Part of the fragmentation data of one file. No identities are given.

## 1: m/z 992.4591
(952.4628 : 100)
(974.4696 : 76)

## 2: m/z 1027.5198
(562.1325 : 4)
(576.1510 : 18)
(580.1449 : 13)
(616.1437 : 100)
(634.8511 : 6)
(927.5507 : 8)
(929.5439 : 9)
(933.4018 : 14)
(952.4628 : 20)
(992.4695 : 40)

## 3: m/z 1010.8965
(520.0870 : 9)
(594.1621 : 5)
(634.1573 : 100)
(638.1494 : 5)
(650.1286 : 3)
(1005.5122 : 3)

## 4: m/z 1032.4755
(520.0870 : 6)
(594.1621 : 3)
(616.1437 : 4)
(634.1573 : 66)
(970.4762 : 2)
(1005.5122 : 2)
(1010.4727 : 100)

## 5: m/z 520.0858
(364.3197 : 100)

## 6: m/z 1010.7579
(520.0870 : 9)
(594.1621 : 5)
(634.1573 : 100)
(638.1494 : 5)
(650.1286 : 3)
(1005.5122 : 3)
(1010.7565 : 2)

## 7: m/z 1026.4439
(520.0870 : 6)
(634.1573 : 66)
(638.1494 : 3)
(1005.5122 : 2)
(1010.4727 : 100)

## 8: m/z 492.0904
(366.3722 : 100)
(492.0901 : 37)

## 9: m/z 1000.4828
(606.1582 : 4)
(848.6543 : 40)
(861.6430 : 4)
(939.6887 : 12)
(975.5642 : 2)
(985.7259 : 100)

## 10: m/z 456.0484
(222.9791 : 17)
(238.9763 : 50)
(283.9995 : 100)
(325.0125 : 47)
(411.0231 : 11)

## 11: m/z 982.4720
(451.3159 : 20)
(606.1582 : 100)
(610.1563 : 4)
(975.5642 : 53)

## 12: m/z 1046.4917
(463.2825 : 100)
(594.1613 : 6)
(666.1806 : 48)
(848.6543 : 74)
(861.6212 : 3)
(939.6887 : 21)
(988.4864 : 6)
(1032.4742 : 4)
(1042.4954 : 56)

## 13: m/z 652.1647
(162.0553 : 8)
(174.0559 : 36)
(265.1574 : 11)
(293.1543 : 44)
(311.1644 : 24)
(408.4204 : 33)
(479.4946 : 11)
(496.5190 : 22)
(591.4047 : 100)
(609.4150 : 96)
(646.2990 : 6)
(652.1622 : 37)

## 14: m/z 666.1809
(408.4204 : 9)
(479.4946 : 3)
(490.3689 : 5)
(490.4061 : 10)
(496.5190 : 6)
(540.2373 : 5)
(552.3506 : 2)
(581.4524 : 94)
(631.3981 : 100)
(652.1622 : 10)

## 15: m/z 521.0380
(238.9763 : 74)
(298.9977 : 83)
(411.0231 : 16)
(458.0049 : 100)

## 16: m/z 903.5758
(463.2825 : 100)
(895.6541 : 7)

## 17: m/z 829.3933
(784.5977 : 100)
(793.5909 : 15)

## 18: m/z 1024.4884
(648.1701 : 2)
(979.6012 : 100)
(995.5802 : 4)
(1024.4854 : 3)

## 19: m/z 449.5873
(449.3047 : 100)
(449.4868 : 2)

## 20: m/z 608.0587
(411.0231 : 16)
(458.0049 : 100)

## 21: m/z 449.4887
(449.3047 : 100)
(449.4868 : 2)

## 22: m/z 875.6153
(229.1452 : 8)
(417.2770 : 4)
(449.3025 : 100)

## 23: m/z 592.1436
(192.0636 : 9)
(377.1870 : 46)
(439.3190 : 19)
(505.2918 : 83)
(511.2939 : 100)
(537.2862 : 41)
(557.3298 : 49)
(592.1429 : 75)

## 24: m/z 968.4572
(592.1439 : 13)
(864.6534 : 100)
(881.6873 : 2)
(911.6266 : 7)

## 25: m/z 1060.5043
(467.3127 : 2)
(520.0859 : 3)
(634.1564 : 33)
(1028.4819 : 100)

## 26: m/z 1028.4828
(467.3127 : 2)
(520.0859 : 3)
(616.1420 : 2)
(634.1564 : 33)
(953.5805 : 6)
(1028.4819 : 100)

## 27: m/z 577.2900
(184.0747 : 2)
(284.1260 : 12)
(298.1410 : 32)
(509.3226 : 7)
(510.4307 : 3)
(518.3464 : 13)
(540.3843 : 31)
(568.3837 : 3)
(573.2970 : 100)

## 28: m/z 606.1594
(463.2826 : 26)
(465.2992 : 100)
(559.4151 : 17)
(606.1587 : 5)

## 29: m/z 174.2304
(101.0391 : 2)
(128.0504 : 29)
(129.0573 : 13)
(130.0662 : 100)
(156.0663 : 4)

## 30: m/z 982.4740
(606.1587 : 100)
(913.7045 : 38)
(982.4735 : 37)

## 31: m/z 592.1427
(592.1422 : 100)

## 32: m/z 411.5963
(145.1015 : 9)
(173.0973 : 100)
(175.1126 : 21)
(191.1076 : 96)
(213.1280 : 7)
(215.1436 : 7)
(323.2372 : 3)
(393.3162 : 94)

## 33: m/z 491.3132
(256.1253 : 4)
(283.1176 : 13)
(299.1486 : 60)
(491.3129 : 100)

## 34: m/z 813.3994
(437.0848 : 3)
(521.3088 : 49)
(672.5693 : 100)
(801.7998 : 31)

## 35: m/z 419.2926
(419.2922 : 100)

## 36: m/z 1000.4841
(588.1473 : 4)
(606.1592 : 100)
(652.1629 : 8)
(982.4718 : 3)
(1000.4839 : 71)

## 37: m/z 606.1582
(606.1578 : 100)

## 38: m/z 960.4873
(620.1742 : 100)

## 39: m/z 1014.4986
(620.1742 : 9)
(981.6147 : 100)

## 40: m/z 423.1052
(187.0370 : 100)

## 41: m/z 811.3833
(292.0797 : 100)
(655.4314 : 7)
(684.3662 : 4)
(726.4338 : 15)

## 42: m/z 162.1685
(65.0136 : 9)
(92.0250 : 67)
(94.0395 : 25)
(144.0464 : 100)

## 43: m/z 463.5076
(399.2647 : 9)
(431.2917 : 19)
(445.3079 : 100)
(463.5054 : 19)

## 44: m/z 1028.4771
(652.1633 : 12)
(848.6553 : 100)

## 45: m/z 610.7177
(234.0751 : 7)
(253.1950 : 3)
(293.2264 : 3)
(377.3213 : 100)

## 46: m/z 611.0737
(234.0751 : 7)
(253.1950 : 3)
(293.2264 : 3)
(377.3213 : 100)

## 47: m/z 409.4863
(230.1301 : 4)
(269.1545 : 23)
(284.1780 : 100)

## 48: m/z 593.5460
(326.0909 : 3)
(407.1462 : 3)
(425.1577 : 24)
(443.1681 : 27)
(461.1795 : 100)
(557.1982 : 3)
(575.2093 : 5)
(577.2246 : 4)

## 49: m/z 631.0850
(481.0312 : 68)
(497.0262 : 19)
(499.0407 : 17)
(613.0733 : 39)
(629.0712 : 25)
(631.0845 : 100)

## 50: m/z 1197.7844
(610.3865 : 100)
(1197.7843 : 52)

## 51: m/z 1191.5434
(815.2258 : 100)

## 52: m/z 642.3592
(604.5353 : 100)

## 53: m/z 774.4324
(398.1198 : 12)
(568.4249 : 13)
(737.4645 : 9)
(748.6427 : 100)

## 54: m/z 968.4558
(857.6587 : 100)
(897.7041 : 6)

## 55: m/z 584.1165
(191.9957 : 2)
(207.9916 : 3)
(250.0018 : 26)
(262.0015 : 16)
(291.0043 : 5)
(322.0243 : 100)
(339.0263 : 28)
(381.0364 : 5)
(393.0358 : 4)
(394.0437 : 8)
(423.0463 : 3)
(453.0544 : 13)
(457.0774 : 9)
(497.0262 : 3)
(498.0794 : 3)

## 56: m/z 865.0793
(865.0779 : 100)

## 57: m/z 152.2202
(135.0319 : 100)

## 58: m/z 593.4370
(309.1501 : 10)
(344.1003 : 2)
(408.1328 : 3)
(443.1683 : 31)
(450.2169 : 2)
(461.1793 : 100)

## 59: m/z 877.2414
(265.9967 : 52)
(268.0840 : 15)
(309.1501 : 100)
(337.1809 : 30)
(398.0362 : 10)
(408.1328 : 25)
(450.2169 : 22)
(461.3639 : 9)

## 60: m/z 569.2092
(308.0785 : 45)
(318.0023 : 20)
(325.1042 : 47)
(407.1462 : 100)
(437.1671 : 68)
(538.1714 : 51)

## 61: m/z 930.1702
(489.0648 : 2)
(567.1899 : 100)
(621.1092 : 5)
(643.0384 : 2)
(647.0783 : 18)

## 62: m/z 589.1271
(111.0442 : 13)
(174.9691 : 15)
(186.9693 : 8)
(189.0759 : 3)
(216.9792 : 12)
(230.9946 : 8)
(231.0864 : 20)
(242.9936 : 16)
(245.9835 : 3)
(261.0044 : 31)
(303.0164 : 100)
(323.0268 : 8)
(326.0897 : 4)
(405.9975 : 3)
(425.1576 : 23)
(466.1349 : 3)

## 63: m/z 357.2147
(113.0605 : 100)
(312.9667 : 37)

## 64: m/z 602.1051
(111.0442 : 13)
(174.9691 : 15)
(186.9693 : 8)
(189.0759 : 3)
(216.9792 : 12)
(230.9946 : 8)
(231.0864 : 20)
(242.9936 : 16)
(261.0044 : 31)
(303.0164 : 100)
(323.0268 : 8)
(344.0188 : 3)
(362.0293 : 7)
(405.9975 : 3)
(425.1576 : 23)
(509.2195 : 24)
(575.2090 : 3)
(594.0658 : 7)

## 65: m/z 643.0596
(111.0442 : 13)
(174.9691 : 15)
(186.9693 : 8)
(216.9792 : 12)
(230.9946 : 8)
(231.0864 : 20)
(242.9936 : 16)
(261.0044 : 31)
(303.0164 : 100)
(323.0268 : 8)
(362.0293 : 7)
(405.9975 : 3)
(425.1576 : 23)
(509.2195 : 24)
(575.2090 : 3)
(594.0658 : 7)
(612.0772 : 15)
(630.0874 : 8)

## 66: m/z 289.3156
(114.9479 : 100)
(152.9623 : 6)
(260.0922 : 8)
(273.1164 : 47)

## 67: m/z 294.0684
(98.9752 : 19)
(161.0721 : 100)

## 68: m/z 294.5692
(98.9752 : 19)
(161.0721 : 100)

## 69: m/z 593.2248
(152.0571 : 50)
(326.0909 : 2)
(407.1462 : 3)
(408.1339 : 3)
(425.1577 : 20)
(437.1671 : 2)
(443.1681 : 23)
(461.1795 : 83)
(557.1982 : 2)
(575.2093 : 4)
(577.2246 : 3)
(593.2236 : 100)

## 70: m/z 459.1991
(318.8495 : 100)

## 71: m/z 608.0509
(111.0442 : 13)
(186.9693 : 8)
(224.9836 : 2)
(230.9946 : 8)
(242.9936 : 16)
(261.0044 : 31)
(303.0164 : 100)
(405.9975 : 3)
(575.2090 : 3)
(587.1263 : 2)

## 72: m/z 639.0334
(174.9691 : 15)
(186.9693 : 8)
(199.9774 : 34)
(216.9792 : 12)
(224.9836 : 2)
(230.9946 : 8)
(242.9936 : 16)
(261.0044 : 31)
(303.0164 : 100)
(344.0188 : 3)
(362.0293 : 7)
(509.2195 : 24)
(550.0997 : 2)
(575.2090 : 3)
(587.1263 : 2)

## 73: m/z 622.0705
(573.8797 : 100)

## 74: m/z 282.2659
(136.1614 : 100)
(164.9674 : 49)
